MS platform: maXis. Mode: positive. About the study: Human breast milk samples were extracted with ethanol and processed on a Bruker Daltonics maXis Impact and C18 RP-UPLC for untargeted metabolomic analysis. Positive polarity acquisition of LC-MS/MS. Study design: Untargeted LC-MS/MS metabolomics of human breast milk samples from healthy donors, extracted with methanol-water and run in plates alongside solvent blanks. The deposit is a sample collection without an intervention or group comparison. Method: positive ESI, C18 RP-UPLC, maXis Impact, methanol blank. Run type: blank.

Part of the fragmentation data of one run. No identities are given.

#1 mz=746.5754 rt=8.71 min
[104.1154, 0.039],[124.9968, 0.059],[184.0742, 1.000],[185.0775, 0.047],[268.2746, 0.036],[604.5438, 0.052],[605.5499, 0.300],[606.5605, 0.130],[607.5602, 0.042],[744.6339, 0.037]

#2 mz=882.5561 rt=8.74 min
[283.0223, 0.265],[286.9861, 0.071],[305.9813, 1.000],[306.9811, 0.167],[603.5430, 0.210],[604.5465, 0.118],[605.5568, 0.152],[606.5630, 0.088],[624.5084, 0.083],[882.5501, 0.182]

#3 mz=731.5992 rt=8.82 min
[125.0001, 0.035],[184.0741, 1.000],[185.0759, 0.048],[264.2682, 0.055],[265.2675, 0.040],[307.3009, 0.078],[337.2725, 0.043],[338.2834, 0.041],[339.2880, 0.185],[367.3207, 0.120]

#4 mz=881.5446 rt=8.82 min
[184.0772, 0.056],[184.1054, 0.052],[206.0595, 0.080],[283.0181, 0.172],[305.9806, 1.000],[306.9817, 0.152],[307.9793, 0.055],[601.5345, 0.059],[603.5470, 0.063],[881.5538, 0.113]

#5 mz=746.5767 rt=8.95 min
[138.0597, 0.044],[184.0737, 1.000],[263.2505, 0.030],[424.3679, 0.029],[603.5376, 0.062],[604.5437, 0.041],[605.5543, 0.288],[606.5582, 0.129],[640.1431, 0.035],[744.5923, 0.045]

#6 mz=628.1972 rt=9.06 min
[167.0589, 0.228],[223.0633, 0.609],[225.0423, 0.390],[285.0138, 0.326],[299.0617, 0.413],[300.0634, 0.292],[303.0175, 0.186],[355.0709, 1.000],[356.0704, 0.397],[359.0299, 0.335]

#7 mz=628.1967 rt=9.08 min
[167.0556, 0.348],[223.0658, 0.531],[224.0663, 0.251],[225.0425, 0.243],[285.0100, 0.424],[299.0608, 0.780],[355.0707, 1.000],[356.0737, 0.317],[359.0294, 0.368],[371.1036, 0.286]

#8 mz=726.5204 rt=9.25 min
[99.0803, 0.313],[117.0925, 0.354],[151.1500, 0.279],[157.1225, 0.299],[273.1853, 0.307],[291.2233, 0.288],[339.2871, 1.000],[447.2945, 0.522],[640.9199, 0.399],[679.4724, 0.305]

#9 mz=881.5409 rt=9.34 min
[184.0787, 0.083],[206.0582, 0.055],[246.9059, 0.061],[283.0180, 0.080],[305.9819, 1.000],[306.9867, 0.157],[603.5392, 0.177],[605.3641, 0.045],[605.5467, 0.048],[881.5529, 0.131]

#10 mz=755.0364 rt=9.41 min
[124.9997, 0.062],[184.0746, 1.000],[313.1992, 0.044],[339.2862, 0.024],[367.3229, 0.034],[389.2523, 0.043],[390.2527, 0.026],[447.2909, 0.049],[448.3085, 0.036],[737.5158, 0.038]

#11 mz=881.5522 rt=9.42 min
[184.0744, 0.068],[206.0613, 0.070],[241.1428, 0.068],[303.9875, 0.162],[305.9821, 1.000],[306.9832, 0.071],[603.5394, 0.090],[650.2078, 0.063],[763.6140, 0.085],[881.5531, 0.258]

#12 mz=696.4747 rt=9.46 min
[87.0447, 1.000],[233.1755, 0.432],[359.1984, 0.803],[417.2427, 0.575],[418.2562, 0.923],[533.3312, 0.506],[535.3176, 0.444],[591.3770, 0.514],[601.5203, 0.537],[675.9763, 0.409]
